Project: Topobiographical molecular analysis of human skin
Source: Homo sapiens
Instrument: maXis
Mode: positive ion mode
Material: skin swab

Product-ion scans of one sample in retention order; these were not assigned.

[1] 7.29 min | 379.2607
250.085|999
232.075|359
251.084|356
203.071|148
105.030|125
204.079|123
233.079|112
179.093|89
299.149|83
337.103|68
177.066|57
234.082|55
377.303|55
95.085|51
141.111|49
249.293|49
252.088|49
318.167|49
325.202|49
205.081|47
206.098|47
219.023|47
332.173|47
335.177|47
141.000|45
202.819|45
218.059|45
350.196|45
131.113|42
139.031|42
275.969|42
317.152|42
360.015|42
163.149|40
255.080|40
333.166|34

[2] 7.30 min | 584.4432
567.445|999
568.449|317
133.085|133
177.110|121
371.226|111
285.277|104
329.302|76
569.453|71
241.250|45
372.232|44
327.198|38
265.165|36
283.171|33
582.368|30
286.285|30
330.307|29
221.136|28
309.190|28
524.415|26
479.386|25
581.364|23
197.222|22
281.174|21
134.087|21
373.331|21

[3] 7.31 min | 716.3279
177.089|999
377.194|602
105.032|320
577.295|160
178.094|109
378.198|97
505.240|88
106.036|60
699.335|52
123.043|50
111.043|47
578.300|33
379.202|32
355.258|30
183.097|27
129.056|25
700.345|24
523.251|24
506.246|23

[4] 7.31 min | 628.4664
611.471|999
270.277|407
267.153|333
393.346|259
411.363|253
95.083|247
133.084|241
177.108|241
283.266|234
317.200|222
612.472|222
447.386|210
285.276|204
353.219|204
361.181|191
449.246|173
260.170|166
401.332|166
277.212|154
384.190|154
399.279|154
402.834|154
135.115|148
192.000|148
221.040|148
267.122|148
277.179|148
327.206|148
388.295|148
614.489|148
105.032|142
223.060|142
335.191|142
388.174|142
392.323|142
125.096|136

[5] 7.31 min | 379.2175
250.085|999
232.074|208
204.079|151
251.088|122
203.072|86
177.068|42
233.077|41
105.033|30
205.080|25

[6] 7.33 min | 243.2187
125.094|999
159.136|891
117.089|676
121.098|645
131.107|612
103.076|569
173.151|548
111.117|483
135.117|462
187.166|462
111.077|430
153.123|397
205.195|397
241.154|354
177.148|344
145.119|322
176.062|301
180.108|279
219.194|279
241.093|279
187.117|269
95.083|258
99.117|258
121.063|258
107.084|247
101.058|236
135.095|236
173.098|236
191.158|236
81.955|226
89.058|226
126.096|226
196.179|226
201.182|226
205.147|226
109.098|215

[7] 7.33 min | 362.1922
250.085|999
232.074|681
163.074|416
204.078|225
203.071|208
105.032|174
251.088|160
233.078|137
177.067|97
178.076|79
205.082|65
176.060|55
252.088|43
164.075|42
202.062|39
179.062|30
106.036|24
234.082|23
169.063|21

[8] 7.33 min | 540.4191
523.419|999
524.422|299
327.200|226
133.085|164
177.111|109
329.304|94
285.277|81
221.137|79
525.421|68
479.396|53
328.203|46
265.162|41
241.251|32
197.223|32
178.111|26
239.149|26
330.306|26
435.365|26
286.279|24
134.087|21

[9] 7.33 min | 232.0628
176.060|999
204.078|849
203.070|687
105.032|392
222.089|348
151.053|255
201.057|251
152.055|185
169.064|176
202.065|159
220.074|141
205.080|128
106.037|110
121.098|110
159.119|110
147.122|106
175.148|106
153.065|101
177.065|97
230.147|97
107.083|92
150.040|92
163.055|88
183.049|88
195.073|88
128.907|84
171.064|84
174.052|84
206.068|84
221.091|84
133.104|75
164.051|70

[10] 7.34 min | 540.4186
523.418|999
524.421|255
177.110|172
327.199|159
133.084|108
285.276|86
435.363|56
525.420|55
329.302|44
221.137|38
309.183|33
328.201|33
241.250|28
117.089|26
265.162|26
391.337|26
239.150|23
479.397|23
286.283|22

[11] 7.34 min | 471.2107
172.111|999
406.173|611
469.442|611
339.232|555
469.408|518
457.172|444
193.189|426
197.089|426
369.292|426
455.305|426
469.305|426
334.176|407
371.293|407
204.074|388
246.142|388
263.122|388
291.235|388
313.271|388
405.164|388
468.913|388
107.083|370
133.082|370
173.127|370
271.204|370
289.210|370
329.811|370
337.102|370
437.329|370
97.032|352
142.935|352
174.120|352
265.145|352
275.272|352
345.231|352
369.194|352
451.246|352

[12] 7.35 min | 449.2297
369.296|999
435.366|948
239.149|410
370.300|256
133.084|222
171.137|159
177.111|142
371.301|104
365.148|82
151.095|77
255.229|68
285.279|68
111.112|60
135.115|60
169.091|60
299.160|60
95.093|58
105.064|58
189.091|58
196.124|58
370.134|58
155.109|55
229.120|55
186.946|53
429.774|53
435.447|53
313.277|51
413.382|51
436.370|51
329.306|48
369.347|48
383.304|48
391.328|48
411.318|48
107.088|46
141.161|46

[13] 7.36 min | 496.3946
479.393|999
480.396|279
283.173|228
133.085|133
177.111|114
285.278|102
481.395|54
329.301|48
221.136|42
178.112|26
435.370|26
330.312|25
265.163|23
286.282|23

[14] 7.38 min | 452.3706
435.367|999
239.147|326
436.370|276
133.085|172
177.111|110
285.276|73
437.372|57
329.303|45
241.251|45
413.380|40
240.150|39
221.136|36
197.222|32
369.296|29
195.119|26
155.178|21

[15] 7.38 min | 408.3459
391.341|999
195.122|388
392.345|258
133.085|200
177.110|94
285.277|50
197.226|37
393.344|37
196.126|32
365.131|26
241.251|25
329.306|25
151.095|23

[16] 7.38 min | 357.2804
163.075|999
265.251|663
339.287|564
247.241|435
105.032|398
325.704|133
95.084|130
248.244|120
355.274|120
266.254|114
332.311|102
282.183|92
155.144|89
337.258|83
169.151|77
193.093|77
116.052|74
125.094|74
149.129|74
167.142|74
191.178|74
313.295|74
121.103|71
157.154|71
227.201|71
290.784|71
334.078|71
107.085|68
331.304|68
110.102|65
129.092|65
290.191|65
338.338|65
143.140|62
144.140|62
187.131|62

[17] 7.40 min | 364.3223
151.095|999
347.314|678
133.085|189
348.317|113
152.099|63
243.095|49
285.276|48
197.226|43
163.071|31
127.146|28
241.251|21

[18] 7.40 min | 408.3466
391.340|999
195.121|411
392.342|276
133.084|250
177.111|146
196.124|71
393.348|57
241.251|56
125.132|51
178.113|42
111.120|39
151.099|38
365.138|36
367.192|33
347.318|32
197.223|31
285.277|28
379.205|27
351.227|25
127.144|23
242.262|23
241.160|22
275.118|22
286.278|22
391.023|22
107.069|22
197.248|22
326.178|22
348.322|22

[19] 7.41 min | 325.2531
285.280|999
303.293|955
215.200|933
181.155|600
286.287|577
123.118|555
198.137|533
189.007|511
271.247|511
322.237|489
117.090|466
152.096|466
191.181|466
131.961|444
247.244|444
323.130|444
242.290|422
284.283|333

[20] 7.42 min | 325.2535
285.275|999
201.179|314
209.078|302
294.266|302
303.027|279
297.069|267
311.290|267
145.082|256
153.161|256
181.077|256
323.179|256
137.131|244
149.128|232
286.979|232
133.103|221
155.086|221
214.026|221
217.976|221
242.206|221
244.205|221
267.263|209
303.289|209
177.162|197
159.115|151

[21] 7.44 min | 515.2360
143.015|999
329.209|786
513.354|483
125.091|314
227.131|314
105.071|303
261.133|292
197.150|281
249.142|281
455.997|281
214.110|269
228.130|269
237.222|269
314.279|269
451.220|269
454.321|269
463.384|269
115.017|258
349.228|258
429.292|258
177.089|247
273.270|247
355.210|247
367.271|247
437.050|247
172.114|236
279.158|236
287.171|236
387.335|236
495.326|236
173.072|225
357.221|225
397.271|225
436.399|225
239.232|213
245.142|213

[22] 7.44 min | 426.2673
105.068|999
365.135|707
125.134|658
118.943|609
123.119|585
118.073|561
272.246|536
323.165|536
385.198|536
107.090|512
185.123|512
308.195|512
335.296|512
354.184|512
409.380|512
142.083|487
203.056|487
343.309|487
369.316|487
389.267|487
149.019|463
161.134|463
217.196|463
295.075|463
326.210|463
393.270|463
401.068|463
424.369|414
367.278|390
411.360|366
384.186|341

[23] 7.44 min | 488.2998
391.338|999
392.343|246
195.119|169
133.083|131
173.079|115
393.344|115
408.369|112
454.317|104
217.108|102
455.320|94
198.240|78
406.181|78
177.113|75
285.284|75
141.002|72
215.188|72
199.092|67
229.023|64
231.095|62
265.174|62
286.272|62
96.088|59
213.125|59
275.157|59
328.285|59
409.368|59
429.341|59
486.436|59
289.162|56
289.223|56
298.170|56
432.341|56
445.180|56
451.351|56
128.150|54
196.127|54

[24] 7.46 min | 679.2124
365.135|999
337.103|587
338.106|287
366.139|198
367.138|87
677.435|63
257.078|52
335.273|52
141.113|50
223.096|48
255.226|48
336.193|48
337.264|48
393.353|48
409.219|48
515.275|48
213.026|46
243.067|46
338.255|46
340.170|46
441.213|46
481.286|46
641.323|46
93.068|44
319.199|44
607.430|44
162.011|42
398.191|42
414.178|42
631.373|42
339.109|40
340.119|40
351.122|40
551.396|40
561.361|40
599.060|40

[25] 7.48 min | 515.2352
513.353|999
143.013|642
329.212|568
331.208|368
245.139|358
481.354|358
172.113|337
435.360|273
137.129|263
163.024|263
161.014|242
244.212|242
304.226|242
106.059|231
115.019|231
133.997|231
142.935|231
452.133|231
483.328|231
499.360|231
241.159|221
123.041|210
251.233|210
297.234|210
411.298|210
486.805|210
179.037|200
241.099|200
347.213|200
395.323|200
479.345|200
487.371|200
237.216|189
327.293|189
436.375|189
332.207|179

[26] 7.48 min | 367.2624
365.134|999
365.325|35
335.289|30
343.184|30
320.219|28
215.042|27
118.045|24
349.199|24
163.141|23
293.128|23
329.204|23
191.018|22
205.158|22
211.252|22
235.135|22
305.284|22
325.191|22
129.063|21
155.982|21
159.120|21
235.211|21
365.007|21

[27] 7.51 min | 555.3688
309.274|999
546.881|411
439.333|317
553.376|308
549.867|271
225.863|262
269.145|262
124.122|252
163.146|252
182.128|252
523.363|252
539.398|252
552.358|252
95.083|243
288.780|243
143.085|233
209.187|233
213.116|233
141.118|224
257.254|224
553.265|224
239.134|215
288.220|215
145.101|205
149.082|205
337.229|205
415.364|205
513.323|205
547.114|205
553.583|205
133.086|196
283.222|196
352.338|196
368.274|196
495.233|196
540.345|196

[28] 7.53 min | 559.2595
142.938|999
439.336|450
479.321|432
283.151|290
313.264|277
265.148|241
325.202|216
521.380|204
539.382|197
195.068|191
411.313|185
367.278|179
243.119|173
347.256|173
243.159|167
455.335|167
141.115|160
337.206|160
144.937|154
267.165|154
557.256|154
111.041|148
188.116|148
221.075|148
265.103|148
523.334|148
209.141|142
217.117|142
298.184|142
401.227|142
506.396|142
219.137|136
292.179|136
299.254|136
435.297|136
440.342|136

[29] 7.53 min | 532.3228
435.367|999
452.395|418
436.370|310
453.397|133
309.271|99
329.209|99
285.280|93
529.351|89
239.148|78
172.116|70
457.358|70
515.401|61
437.372|57
461.396|55
530.019|55
149.094|53
313.259|51
391.242|51
419.340|51
161.101|49
346.207|49
367.332|49
495.376|49
105.028|46
133.085|46
143.011|46
208.142|46
237.222|46
244.016|46
274.086|46
446.045|46
240.149|44
266.261|44
330.219|44
355.213|44
391.058|44

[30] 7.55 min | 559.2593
142.938|999
556.377|827
439.339|628
557.377|585
347.253|528
542.427|485
289.155|471
455.336|442
456.343|442
391.272|428
255.263|400
254.138|371
259.165|371
154.157|342
163.095|342
247.088|342
479.334|342
177.124|328
218.120|328
140.111|314
249.148|314
257.276|314
271.155|314
368.274|314
428.230|314
518.059|314
120.084|300
139.070|300
233.086|300
233.115|300
241.037|300
395.236|300
411.307|300
522.276|300
104.997|285
144.933|285

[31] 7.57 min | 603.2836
365.136|999
239.083|891
261.110|538
479.328|538
483.362|492
484.372|476
499.355|461
173.128|445
99.048|430
249.189|430
179.026|415
366.138|399
337.088|384
109.107|369
137.096|369
165.095|369
205.206|369
230.971|369
149.126|353
177.110|353
524.373|353
116.087|338
186.085|338
508.859|338
561.125|338
338.109|323
480.343|323
98.970|307
213.168|307
283.112|307
364.931|307
564.980|307
565.263|307
569.170|307
243.116|292
273.247|292

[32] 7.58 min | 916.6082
309.277|999
310.279|248
603.313|164
501.361|151
677.975|124
789.985|124
899.631|109
900.633|109
161.131|93
604.313|91
900.685|86
565.956|84
321.928|75
502.377|69
605.311|69
857.291|69
395.240|64
545.956|64
95.010|60
250.912|58
359.215|55
484.386|55
912.726|55
364.715|53
606.339|53
137.131|49
153.122|49
181.125|49
256.966|49
271.204|49
342.186|49
366.285|49
407.143|49
445.260|49
643.035|49
107.083|47

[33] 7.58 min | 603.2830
365.134|999
265.091|666
499.357|666
239.091|634
283.103|539
483.360|539
366.125|507
523.360|460
331.209|444
447.415|444
209.078|396
215.179|396
287.144|396
111.076|380
185.129|380
110.106|365
347.258|365
261.107|349
266.107|349
291.221|349
301.178|349
297.237|333
498.920|333
540.997|333
181.083|317
221.078|317
245.967|317
262.117|317
303.219|317
339.280|317
363.208|317
484.396|317
524.357|317
215.048|301
234.925|301
395.339|301

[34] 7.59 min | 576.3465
496.419|999
479.392|293
497.425|255
480.389|251
337.101|241
365.136|162
521.376|145
539.393|107
261.107|93
498.421|93
397.342|90
543.376|83
141.018|79
199.061|79
245.061|79
338.104|79
125.134|76
209.150|76
239.140|76
367.154|76
535.324|76
574.561|76
145.096|72
158.968|72
197.225|72
330.219|72
437.075|72
139.143|69
217.088|69
263.132|69
283.148|69
540.410|69
541.340|69
560.405|69
252.230|65
283.179|65

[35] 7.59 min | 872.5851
309.276|999
855.597|214
310.281|206
856.612|76
295.228|69
485.297|69
95.085|66
335.292|63
309.037|61
477.037|61
547.360|61
201.126|58
253.916|58
307.260|58
116.081|55
139.117|55
211.092|55
282.230|55
339.261|55
439.322|55
479.750|55
520.266|55
539.393|55
559.315|55
595.328|55
603.337|55
127.107|53
147.113|53
192.138|53
254.826|53
291.717|53
338.098|53
387.124|53
556.993|53
243.172|50
299.118|50

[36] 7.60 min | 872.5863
309.277|999
310.279|195
855.598|120
856.616|100
177.113|77
561.340|77
133.084|70
337.102|66
191.004|64
307.273|61
667.453|59
441.254|57
108.090|55
109.101|55
209.132|55
412.362|55
115.106|52
171.121|52
219.216|52
107.083|50
247.141|50
327.234|50
529.396|50
595.304|50
683.413|50
857.610|50
85.066|48
95.085|48
199.176|48
241.071|48
253.213|48
654.175|48
365.139|45
371.252|45
401.299|45
403.309|45

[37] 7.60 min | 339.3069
337.103|999
303.299|104
198.182|87
257.251|81
163.078|77
153.127|74
321.310|68
163.144|57
121.100|47
168.975|47
217.196|47
135.121|45
157.116|43
171.134|43
191.182|43
107.964|42
297.285|42
301.136|42
109.097|40
181.155|40
287.265|40
149.136|38
194.116|38
195.174|38
197.047|38
200.148|38
254.245|38
255.226|38
125.094|36
142.080|36
169.161|36
219.212|36
257.994|36
275.257|34
167.141|32
337.194|32

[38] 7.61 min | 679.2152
365.133|999
337.102|451
366.137|274
338.103|165
387.237|52
677.429|43
166.085|37
245.123|37
100.085|34
163.072|34
263.145|34
275.203|34
383.226|34
385.159|34
391.077|34
418.774|34
313.263|32
365.228|32
419.324|32
491.003|32
625.441|32
113.976|30
147.117|30
247.122|30
333.068|30
421.758|30
161.131|29
244.103|29
324.786|29
355.292|29
367.140|29
471.374|29
512.408|29
559.224|29
663.483|29
329.247|24

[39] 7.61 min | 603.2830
483.364|999
365.132|956
142.937|630
337.096|478
523.354|391
239.082|347
173.085|304
283.109|304
362.213|282
455.381|282
484.351|272
173.989|261
242.147|261
341.098|261
397.354|261
407.299|261
357.209|250
580.347|250
141.926|239
149.094|239
273.123|239
587.447|239
598.957|239
221.077|228
227.036|228
237.068|228
309.136|228
324.807|228
339.159|228
412.302|228
432.168|228
440.356|228
99.079|217
195.055|217
221.116|217
227.176|217

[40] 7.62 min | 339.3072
337.102|999
257.243|360
239.238|110
303.302|87
337.232|74
195.172|59
177.161|54
209.188|51
248.239|50
321.315|47
139.108|46
258.245|45
168.146|43
149.131|40
240.236|39
143.106|38
233.225|37
199.162|34
304.300|34
279.264|33
121.099|31
235.248|31
275.255|31
95.089|29
191.179|29
303.242|29
153.128|28
337.677|28
115.059|27
135.112|27
163.075|27
163.146|27
194.138|27
241.260|27
295.202|27
319.210|27
